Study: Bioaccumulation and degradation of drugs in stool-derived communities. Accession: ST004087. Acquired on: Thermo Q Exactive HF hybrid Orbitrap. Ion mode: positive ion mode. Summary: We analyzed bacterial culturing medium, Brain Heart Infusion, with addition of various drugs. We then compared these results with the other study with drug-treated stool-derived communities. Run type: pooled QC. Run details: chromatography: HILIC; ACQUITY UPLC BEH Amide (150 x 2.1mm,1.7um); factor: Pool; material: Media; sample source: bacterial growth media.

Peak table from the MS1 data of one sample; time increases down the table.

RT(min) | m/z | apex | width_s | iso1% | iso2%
1.75 | 110.0203 | 3.7e6 | 14 | - | -
1.75 | 245.1284 | 9.0e5 | 3 | - | -
1.75 | 213.9909 | 6.5e5 | 3 | - | -
1.75 | 309.2285 | 5.1e5 | 4 | - | -
1.75 | 218.1539 | 4.3e5 | 4 | - | -
1.76 | 116.1435 | 2.3e6 | 18 | - | -
1.76 | 435.0821 | 2.2e6 | 3 | 14 | -
1.76 | 195.1605 | 9.1e5 | 3 | - | -
1.76 | 186.1238 | 8.4e5 | 3 | - | -
1.76 | 100.0873 | 7.1e5 | 3 | - | -
1.76 | 89.5072 | 6.2e5 | 11 | - | -
1.76 | 481.1240 | 5.4e5 | 2 | - | -
1.76 | 130.1591 | 5.0e5 | 9 | - | -
1.76 | 440.1087 | 1.6e6 | 2 | - | -
1.76 | 327.0498 | 1.2e6 | 2 | - | -
1.76 | 261.1445 | 8.5e5 | 5 | - | -
1.76 | 150.0584 | 4.9e5 | 6 | - | -
1.77 | 255.0174 | 1.3e6 | 4 | - | -
1.77 | 104.1257 | 1.3e6 | 1 | - | -
1.77 | 136.0482 | 1.3e6 | 2 | - | -
1.77 | 269.1860 | 7.1e5 | 5 | - | -
1.78 | 104.0867 | 3.5e6 | 2 | - | -
1.78 | 104.0708 | 1.5e6 | 3 | - | -
1.78 | 164.1363 | 7.4e5 | 99 | - | -
1.78 | 292.1291 | 1.0e6 | 2 | - | -
1.78 | 179.1179 | 5.6e5 | 6 | - | -
1.79 | 89.0423 | 4.3e6 | 2 | - | -
1.79 | 102.0916 | 4.1e6 | 4 | - | -
1.79 | 106.0688 | 3.4e6 | 3 | - | -
1.79 | 127.0867 | 8.2e5 | 4 | - | -
1.79 | 125.1073 | 6.6e5 | 4 | - | -
1.79 | 130.0500 | 6.5e5 | 8 | - | -
1.79 | 246.1700 | 6.0e5 | 4 | - | -
1.79 | 212.0739 | 4.3e5 | 7 | - | -
1.80 | 98.5123 | 2.8e6 | 18 | - | -
1.80 | 312.1915 | 1.6e6 | 4 | - | -
1.80 | 104.4074 | 1.5e6 | 4 | - | -
1.80 | 103.8083 | 1.2e6 | 3 | - | -
1.80 | 142.1227 | 8.8e5 | 12 | - | -
1.80 | 170.1287 | 6.9e5 | 2 | - | -
1.80 | 164.0566 | 8.0e5 | 2 | - | -
1.80 | 148.1139 | 6.6e5 | 4 | - | -
1.81 | 60.0814 | 1.4e6 | 4 | - | -
1.81 | 328.9154 | 1.2e6 | 7 | - | -
1.81 | 201.9910 | 4.7e5 | 5 | - | -
1.81 | 215.0878 | 4.2e5 | 7 | - | -
1.82 | 188.1281 | 3.1e6 | 6 | - | -
1.82 | 104.4052 | 2.8e6 | 4 | - | -
1.82 | 81.0339 | 2.7e6 | 3 | - | -
1.82 | 103.8104 | 2.6e6 | 4 | 30 | -
1.82 | 207.2068 | 1.6e6 | 2 | - | -
1.82 | 112.0871 | 1.1e6 | 3 | - | -
1.82 | 435.2206 | 9.6e5 | 2 | - | -
1.82 | 247.1190 | 6.5e5 | 4 | - | -
1.82 | 167.1179 | 4.6e6 | 4 | 10 | -
1.82 | 216.0855 | 2.2e6 | 38 | - | -
1.82 | 168.0961 | 8.6e5 | 4 | - | -
1.83 | 330.0385 | 5.6e5 | 2 | - | -
1.83 | 139.9633 | 5.5e5 | 4 | - | -
1.84 | 85.0764 | 2.9e6 | 2 | - | -
1.84 | 251.1755 | 1.9e6 | 3 | - | -
1.84 | 181.9882 | 7.5e5 | 10 | - | -
1.84 | 273.1446 | 5.5e5 | 4 | - | -
1.84 | 139.0866 | 4.4e6 | 6 | - | -
1.84 | 72.0813 | 4.2e6 | 3 | - | -
1.84 | 190.1075 | 1.9e6 | 2 | - | -
1.84 | 201.1387 | 1.9e6 | 2 | - | -
1.84 | 156.1021 | 9.0e5 | 3 | - | -
1.84 | 187.0865 | 7.9e5 | 1 | - | -
1.84 | 247.1079 | 4.7e5 | 3 | - | -
1.84 | 271.1678 | 4.3e5 | 2 | - | -
1.84 | 289.1547 | 3.9e5 | 3 | - | -
1.85 | 215.0931 | 4.3e6 | 38 | - | -
1.85 | 409.2446 | 4.0e6 | 4 | 27 | -
1.85 | 214.1186 | 1.7e6 | 3 | - | -
1.85 | 285.1599 | 1.6e6 | 2 | - | -
1.85 | 208.1809 | 1.3e6 | 3 | - | -
1.85 | 158.0966 | 6.6e5 | 2 | - | -
1.85 | 311.1503 | 6.6e5 | 2 | - | -
1.85 | 287.8888 | 6.2e5 | 6 | - | -
1.85 | 213.1598 | 4.8e5 | 1 | - | -
1.85 | 272.1604 | 3.6e5 | 4 | - | -
1.85 | 119.0687 | 3.4e5 | 8 | - | -
1.86 | 747.3717 | 1.9e6 | 5 | 41 | -
1.86 | 186.0761 | 1.8e6 | 4 | - | -
1.86 | 180.1019 | 1.2e6 | 3 | - | -
1.86 | 125.0904 | 9.7e5 | 19 | - | -
1.86 | 311.1060 | 5.5e5 | 2 | - | -
1.86 | 124.0758 | 4.6e5 | 2 | - | -
1.86 | 92.0373 | 4.4e5 | 13 | - | -
1.86 | 212.1030 | 4.4e5 | 8 | - | -
1.86 | 123.0919 | 3.5e5 | 10 | - | -
1.86 | 118.1228 | 3.4e5 | 11 | - | -
1.86 | 510.2924 | 3.4e5 | 4 | - | -
1.86 | 98.0716 | 3.1e5 | 3 | - | -
1.86 | 97.0764 | 3.1e5 | 9 | - | -
1.86 | 156.0769 | 3.9e6 | 3 | 5 | -
1.86 | 90.0553 | 3.1e6 | 21 | - | -
1.86 | 158.0925 | 1.3e6 | 3 | - | -
1.86 | 170.0925 | 5.5e5 | 2 | - | -
1.86 | 272.1281 | 5.0e5 | 2 | - | -
1.86 | 487.2764 | 4.4e5 | 4 | - | -
1.86 | 221.1285 | 4.4e5 | 6 | - | -
1.86 | 212.0918 | 3.8e5 | 3 | - | -
1.86 | 267.1705 | 3.7e5 | 3 | - | -
1.86 | 485.3081 | 3.3e5 | 2 | - | -
1.86 | 274.1551 | 3.3e5 | 2 | - | -
1.87 | 153.1023 | 3.6e6 | 11 | 10 | -
1.87 | 230.1024 | 3.2e6 | 4 | - | -
1.88 | 88.0761 | 4.4e6 | 4 | - | -
1.88 | 197.1285 | 2.4e6 | 3 | 12 | -
1.88 | 151.0754 | 2.0e6 | 3 | 8 | -
1.88 | 168.1020 | 1.7e6 | 2 | - | -
1.88 | 182.0812 | 7.4e5 | 5 | - | -
1.88 | 392.2546 | 6.8e5 | 2 | - | -
1.88 | 154.0863 | 5.6e5 | 5 | - | -
1.88 | 100.1124 | 4.8e5 | 10 | - | -
1.88 | 198.1126 | 4.2e5 | 3 | - | -
1.88 | 329.1820 | 3.1e5 | 2 | - | -
1.88 | 90.0553 | 3.4e6 | 4 | - | -
1.88 | 86.0605 | 9.2e5 | 9 | - | -
1.88 | 220.1081 | 5.3e5 | 2 | - | -
1.88 | 243.1451 | 3.9e5 | 5 | - | -
1.88 | 388.0594 | 3.1e5 | 2 | - | -
1.89 | 264.1132 | 8.0e5 | 2 | - | -
1.89 | 378.2389 | 7.5e5 | 2 | - | -
1.89 | 293.1134 | 6.9e5 | 2 | - | -
1.89 | 261.1235 | 6.8e5 | 3 | - | -
1.89 | 328.1868 | 4.5e5 | 2 | - | -
1.89 | 307.1443 | 3.5e5 | 3 | - | -
1.89 | 331.1977 | 3.3e5 | 2 | - | -
1.89 | 200.1030 | 3.2e5 | 3 | - | -
1.89 | 377.0432 | 3.1e5 | 4 | - | -
1.90 | 340.1868 | 4.0e6 | 6 | 18 | -
1.90 | 310.2125 | 6.6e5 | 2 | - | -
1.90 | 305.1495 | 5.0e5 | 5 | - | -
1.90 | 590.2830 | 4.2e5 | 4 | - | -
1.90 | 299.1965 | 3.7e5 | 2 | - | -
1.90 | 503.2530 | 3.7e5 | 2 | - | -
1.90 | 325.1870 | 3.5e5 | 2 | - | -
1.90 | 651.3718 | 3.5e5 | 2 | - | -
1.90 | 372.2128 | 3.3e5 | 3 | - | -
1.90 | 167.0695 | 3.1e5 | 2 | - | -
1.90 | 505.2295 | 1.7e6 | 3 | 26 | -
1.90 | 324.0641 | 1.2e6 | 5 | - | -
1.90 | 275.1026 | 1.0e6 | 3 | - | -
1.90 | 542.2826 | 9.0e5 | 2 | - | -
1.90 | 155.0815 | 7.8e5 | 3 | - | -
1.90 | 274.1761 | 7.6e5 | 4 | - | -
1.90 | 271.1438 | 7.0e5 | 2 | - | -
1.90 | 398.2400 | 6.5e5 | 4 | 29 | -
1.90 | 568.2979 | 6.4e5 | 3 | 38 | -
1.90 | 127.0867 | 6.4e5 | 2 | - | -
1.90 | 416.3232 | 6.1e5 | 3 | - | -
1.90 | 489.3075 | 6.1e5 | 4 | 25 | -
1.90 | 520.2404 | 5.9e5 | 2 | - | -
1.90 | 324.1289 | 4.7e5 | 4 | - | -
1.90 | 347.1965 | 4.7e5 | 3 | - | -
1.90 | 382.1834 | 4.6e5 | 2 | - | -
1.90 | 219.1128 | 4.2e5 | 4 | - | -
1.90 | 372.2248 | 4.0e5 | 4 | - | -
1.90 | 224.1281 | 3.9e5 | 4 | - | -
1.90 | 335.1713 | 3.3e5 | 3 | - | -
1.90 | 624.2464 | 3.3e5 | 5 | 47 | -
1.90 | 136.0758 | 3.2e5 | 4 | - | -
1.91 | 269.1860 | 2.6e6 | 6 | - | -
1.91 | 232.1543 | 1.7e6 | 3 | 16 | -
1.91 | 324.2029 | 1.3e6 | 4 | 16 | -
1.91 | 237.1597 | 1.3e6 | 4 | 14 | -
1.91 | 134.0712 | 1.2e6 | 1 | - | -
1.91 | 287.1712 | 6.7e5 | 4 | - | -
1.91 | 586.3814 | 6.2e5 | 2 | - | -
1.91 | 399.2240 | 5.0e5 | 7 | - | -
1.91 | 261.1446 | 3.9e5 | 4 | - | -
1.91 | 180.1132 | 3.4e5 | 3 | - | -
1.92 | 273.1598 | 3.9e6 | 2 | 15 | -
1.92 | 120.0809 | 1.6e6 | 5 | 11 | -
1.92 | 507.2815 | 1.5e6 | 3 | 34 | -
1.92 | 169.2571 | 1.3e6 | 2 | - | -
1.92 | 128.1071 | 1.1e6 | 4 | - | -
1.92 | 68.1299 | 9.7e5 | 3 | - | -
1.92 | 479.2115 | 9.2e5 | 3 | 25 | -
1.92 | 329.0431 | 8.0e5 | 5 | - | -
1.92 | 66.1158 | 7.9e5 | 3 | - | -
1.92 | 270.1448 | 7.7e5 | 4 | - | -
1.92 | 455.3229 | 7.3e5 | 4 | - | -
1.92 | 231.1338 | 7.1e5 | 8 | - | -
1.92 | 501.2712 | 6.3e5 | 2 | - | -
1.92 | 113.0711 | 5.9e5 | 3 | - | -
1.92 | 370.0697 | 5.4e5 | 5 | - | -
1.92 | 110.0603 | 5.1e5 | 3 | - | -
1.92 | 140.1070 | 5.0e5 | 3 | - | -
1.92 | 211.1077 | 4.7e5 | 5 | - | -
1.92 | 312.1300 | 4.7e5 | 3 | - | -
1.92 | 196.1445 | 4.2e5 | 3 | - | -
1.92 | 84.1263 | 3.7e5 | 3 | - | -
1.92 | 431.2654 | 3.1e5 | 5 | - | -
1.93 | 153.0407 | 1.8e6 | 2 | - | -
1.93 | 134.0714 | 1.4e6 | 2 | - | -
1.93 | 133.0721 | 1.1e6 | 3 | - | -
1.93 | 511.1487 | 7.0e5 | 3 | - | -
1.93 | 203.0484 | 6.1e5 | 4 | - | -
1.93 | 275.1391 | 5.3e5 | 4 | - | -
1.93 | 230.1155 | 4.2e5 | 3 | - | -
1.93 | 241.1547 | 3.8e5 | 5 | - | -
1.93 | 269.1319 | 3.5e5 | 2 | - | -
1.93 | 202.1802 | 3.5e5 | 3 | - | -
1.93 | 365.1820 | 3.0e6 | 3 | 16 | -
1.93 | 84.0812 | 2.8e6 | 2 | - | -
1.93 | 203.1027 | 2.0e6 | 5 | 10 | -
1.93 | 206.0846 | 1.3e6 | 3 | - | -
1.93 | 427.2188 | 1.3e6 | 3 | 23 | -
1.93 | 479.2615 | 7.7e5 | 2 | - | -
1.93 | 366.2021 | 5.4e5 | 2 | - | -
1.93 | 141.0659 | 4.7e5 | 3 | - | -
1.93 | 155.0539 | 3.7e5 | 2 | - | -
1.93 | 266.1862 | 3.6e5 | 4 | - | -
1.93 | 406.1973 | 3.4e5 | 3 | - | -
1.93 | 449.2008 | 3.1e5 | 4 | - | -
1.94 | 118.0865 | 4.2e6 | 32 | - | -
1.94 | 138.0914 | 3.8e6 | 3 | - | -
1.94 | 222.1713 | 2.5e6 | 3 | 15 | -
1.94 | 205.0642 | 1.6e6 | 3 | - | -
1.94 | 544.2405 | 1.6e6 | 3 | 24 | -
1.94 | 264.1344 | 1.2e6 | 6 | 15 | -
1.94 | 62.7869 | 6.1e5 | 2 | - | -
1.94 | 604.3344 | 5.9e5 | 2 | 30 | -
1.94 | 114.0552 | 5.3e5 | 5 | - | -
1.94 | 223.1441 | 5.3e5 | 5 | - | -
1.94 | 573.3034 | 3.8e5 | 3 | - | -
1.94 | 322.1872 | 3.2e5 | 3 | - | -
1.94 | 701.3867 | 3.1e5 | 2 | - | -
1.95 | 473.2762 | 3.0e6 | 3 | 26 | -
1.95 | 303.1703 | 2.1e6 | 3 | 17 | -
1.95 | 60.0643 | 2.1e6 | 8 | - | -
1.95 | 221.1033 | 1.1e6 | 3 | - | -
1.95 | 295.1289 | 9.2e5 | 3 | - | -
1.95 | 242.1864 | 8.9e5 | 2 | - | -
1.95 | 475.2927 | 8.0e5 | 4 | - | -
1.95 | 115.0868 | 5.4e5 | 4 | - | -
1.95 | 443.3231 | 4.8e5 | 4 | - | -
1.95 | 146.1288 | 4.5e5 | 2 | - | -
1.95 | 144.1020 | 4.4e5 | 19 | - | -
1.95 | 228.1343 | 4.1e5 | 4 | - | -
1.95 | 245.1284 | 4.1e5 | 4 | - | -
1.95 | 374.1823 | 4.1e5 | 2 | - | -
1.95 | 275.1601 | 3.9e5 | 5 | - | -
1.95 | 259.1441 | 3.3e5 | 5 | - | -
1.95 | 288.1702 | 3.2e5 | 2 | - | -
1.95 | 262.0976 | 1.6e6 | 2 | 13 | -
1.95 | 392.2546 | 9.1e5 | 3 | - | -
1.95 | 151.0867 | 8.5e5 | 3 | - | -
1.95 | 193.0972 | 5.1e5 | 2 | - | -
1.95 | 574.2864 | 5.0e5 | 2 | - | -
1.95 | 230.1863 | 4.9e5 | 3 | - | -
1.95 | 248.1394 | 4.5e5 | 4 | - | -
1.95 | 416.0542 | 4.0e5 | 2 | - | -
1.95 | 342.1810 | 3.7e5 | 3 | - | -
1.95 | 248.1605 | 3.5e5 | 4 | - | -
1.95 | 150.0662 | 3.4e5 | 2 | - | -
1.95 | 428.2507 | 3.1e5 | 2 | - | -
1.96 | 125.0711 | 3.2e6 | 10 | - | -
1.96 | 172.1081 | 2.0e6 | 2 | - | -
1.96 | 239.1754 | 1.4e6 | 2 | 12 | -
1.96 | 259.1037 | 5.1e5 | 2 | - | -
1.96 | 184.0968 | 4.7e5 | 3 | - | -
1.96 | 77.5494 | 3.1e5 | 2 | - | -
1.97 | 70.0656 | 3.8e6 | 2 | - | -
1.97 | 175.0867 | 1.8e6 | 2 | - | -
1.97 | 117.1025 | 5.9e5 | 3 | - | -
1.97 | 283.1288 | 5.6e5 | 3 | - | -
1.97 | 390.1759 | 4.3e5 | 2 | - | -
1.97 | 318.2176 | 4.3e5 | 2 | - | -
1.97 | 84.0561 | 3.9e5 | 2 | - | -
1.97 | 90.0917 | 4.3e6 | 2 | 5 | -
1.97 | 126.0664 | 4.2e6 | 2 | - | -
1.97 | 402.3076 | 1.4e6 | 3 | 19 | -
1.97 | 211.1191 | 1.2e6 | 2 | - | -
1.97 | 313.1548 | 9.3e5 | 3 | 26 | -
1.97 | 215.0486 | 7.5e5 | 5 | - | -
1.97 | 60.0580 | 7.2e5 | 10 | - | -
1.97 | 221.0921 | 6.8e5 | 5 | - | -
1.97 | 138.1027 | 5.9e5 | 3 | - | -
1.97 | 177.1386 | 5.3e5 | 2 | - | -
1.97 | 184.0831 | 3.5e5 | 2 | - | -
1.97 | 208.1557 | 3.2e5 | 2 | - | -
1.97 | 512.2874 | 3.2e5 | 2 | - | -
1.98 | 60.0450 | 2.8e6 | 13 | - | -
1.98 | 109.0763 | 1.3e6 | 3 | - | -
1.98 | 298.1147 | 1.1e6 | 3 | - | -
1.98 | 299.1966 | 8.9e5 | 4 | - | -
1.98 | 147.0553 | 6.1e5 | 3 | - | -
1.98 | 280.9957 | 4.3e5 | 6 | - | -
1.98 | 158.0925 | 3.9e5 | 2 | - | -
1.98 | 148.1081 | 3.1e5 | 5 | - | -
1.99 | 285.1346 | 3.8e6 | 2 | - | -
1.99 | 127.0728 | 3.2e6 | 2 | - | -
1.99 | 169.0972 | 2.6e6 | 3 | - | -
1.99 | 200.0919 | 2.3e6 | 2 | 9 | -
1.99 | 303.1341 | 7.6e5 | 2 | - | -
1.99 | 552.3760 | 6.7e5 | 7 | 35 | -
1.99 | 171.1492 | 6.1e5 | 28 | - | -
1.99 | 231.1451 | 3.8e5 | 2 | - | -
1.99 | 113.0842 | 3.5e5 | 2 | - | -
2.00 | 252.1474 | 2.6e6 | 2 | - | -
2.00 | 131.0948 | 2.5e6 | 2 | - | -
2.00 | 62.7869 | 2.4e6 | 3 | - | -
2.00 | 264.1708 | 2.4e6 | 3 | 19 | -
2.00 | 62.7879 | 1.8e6 | 3 | - | -
2.00 | 186.0873 | 1.4e6 | 3 | - | -
2.00 | 594.3978 | 1.1e6 | 2 | 42 | -
2.00 | 351.0751 | 9.0e5 | 3 | - | -
2.00 | 110.0715 | 8.3e5 | 3 | - | -
2.00 | 165.1023 | 8.3e5 | 3 | - | -
2.00 | 137.1415 | 6.1e5 | 2 | - | -
2.00 | 626.3676 | 5.7e5 | 2 | - | -
2.00 | 473.3447 | 4.7e5 | 2 | - | -
2.00 | 215.1027 | 4.0e5 | 5 | - | -
2.00 | 184.1445 | 3.7e5 | 3 | - | -
2.00 | 81.0452 | 3.7e5 | 3 | - | -
2.00 | 291.1163 | 3.4e5 | 2 | - | -
2.00 | 309.2032 | 3.3e5 | 3 | - | -
2.00 | 63.0378 | 3.1e5 | 2 | - | -
2.00 | 746.4200 | 3.1e6 | 2 | 43 | -
2.00 | 370.2085 | 1.5e6 | 3 | - | -
2.00 | 169.0609 | 1.5e6 | 3 | - | -
2.00 | 441.3073 | 1.4e6 | 5 | 22 | -
2.00 | 518.2587 | 1.2e6 | 3 | 26 | -
2.00 | 333.1810 | 1.0e6 | 2 | - | -
2.00 | 210.1125 | 9.7e5 | 3 | - | -
2.00 | 176.0919 | 9.3e5 | 5 | - | -
2.00 | 100.0509 | 9.3e5 | 3 | - | -
2.00 | 625.3670 | 7.2e5 | 2 | - | -
2.00 | 541.3352 | 6.2e5 | 3 | - | -
2.00 | 252.1695 | 6.2e5 | 3 | - | -
2.00 | 99.0556 | 6.1e5 | 3 | - | -
2.00 | 273.1322 | 5.5e5 | 2 | - | -
2.00 | 198.1602 | 5.2e5 | 2 | - | -
2.00 | 300.1553 | 5.1e5 | 3 | - | -
2.00 | 249.0905 | 4.0e5 | 4 | - | -
2.00 | 839.5221 | 3.6e5 | 2 | - | -
2.01 | 139.0867 | 4.2e6 | 3 | - | -
2.01 | 200.1030 | 2.8e6 | 2 | - | -
2.01 | 362.1934 | 1.3e6 | 3 | 18 | -
2.01 | 196.0969 | 1.0e6 | 3 | - | -
2.01 | 273.1600 | 7.5e5 | 3 | - | -
2.01 | 120.0657 | 6.7e5 | 20 | - | -
2.01 | 217.1296 | 6.1e5 | 2 | - | -
2.01 | 241.1546 | 5.6e5 | 3 | - | -
2.01 | 221.1285 | 5.5e5 | 3 | - | -
2.01 | 588.4335 | 5.3e5 | 2 | - | -
2.01 | 271.1442 | 4.9e5 | 2 | - | -
2.01 | 199.1191 | 4.3e5 | 3 | - | -
2.01 | 246.1335 | 4.3e5 | 7 | - | -
2.01 | 550.1960 | 4.0e5 | 3 | - | -
2.01 | 301.1660 | 3.6e5 | 2 | - | -
2.02 | 237.1234 | 4.2e6 | 3 | 13 | -
2.02 | 740.4556 | 2.5e6 | 2 | 44 | 14
2.02 | 247.1190 | 1.4e6 | 2 | - | -
2.02 | 627.3171 | 9.9e5 | 3 | - | -
2.02 | 671.4129 | 7.6e5 | 3 | 34 | -
2.02 | 554.3299 | 6.9e5 | 4 | 38 | -
2.02 | 310.1877 | 6.3e5 | 2 | - | -
2.02 | 116.1072 | 5.8e5 | 12 | - | -
2.02 | 572.3451 | 5.2e5 | 2 | 32 | -
2.02 | 134.1176 | 3.5e5 | 3 | - | -
2.02 | 534.2324 | 3.1e5 | 3 | - | -
2.02 | 678.3970 | 3.1e5 | 2 | - | -
2.02 | 223.0938 | 4.3e6 | 2 | - | -
2.02 | 419.2151 | 2.3e6 | 2 | - | -
2.02 | 239.1390 | 1.2e6 | 3 | 14 | -
2.02 | 374.1712 | 9.0e5 | 4 | 21 | -
2.02 | 561.3130 | 7.6e5 | 2 | - | -
2.02 | 383.2591 | 7.5e5 | 2 | - | -
2.02 | 366.2248 | 6.9e5 | 2 | - | -
2.02 | 429.3072 | 5.0e5 | 3 | - | -
2.02 | 113.0479 | 4.4e5 | 2 | - | -
2.02 | 289.2235 | 3.4e5 | 2 | - | -
2.02 | 453.2822 | 3.3e5 | 2 | - | -
2.03 | 197.1286 | 4.4e6 | 3 | 10 | -
2.03 | 489.3650 | 3.6e6 | 2 | 26 | -
2.03 | 303.2392 | 2.4e6 | 3 | 15 | -
2.03 | 216.0980 | 1.7e6 | 5 | - | -
2.03 | 61.2958 | 1.4e6 | 3 | - | -
2.03 | 452.2507 | 1.4e6 | 5 | 30 | -
2.03 | 328.1657 | 1.1e6 | 2 | 21 | -
2.03 | 163.1231 | 1.0e6 | 3 | - | -
2.03 | 127.0868 | 9.9e5 | 3 | - | -
2.03 | 61.2969 | 9.7e5 | 3 | - | -
2.03 | 246.1833 | 9.0e5 | 3 | - | -
2.03 | 345.1108 | 8.3e5 | 3 | - | -
2.03 | 267.1688 | 7.4e5 | 3 | - | -
2.03 | 584.3210 | 7.1e5 | 2 | - | -
2.03 | 152.0707 | 5.1e5 | 2 | - | -
2.03 | 207.1128 | 4.5e5 | 3 | - | -
2.03 | 259.1289 | 4.5e5 | 3 | - | -
2.03 | 692.3984 | 4.4e5 | 3 | - | -
2.03 | 199.0715 | 4.1e5 | 5 | - | -
2.03 | 137.0710 | 3.8e5 | 3 | - | -
2.03 | 165.1136 | 3.6e5 | 3 | - | -
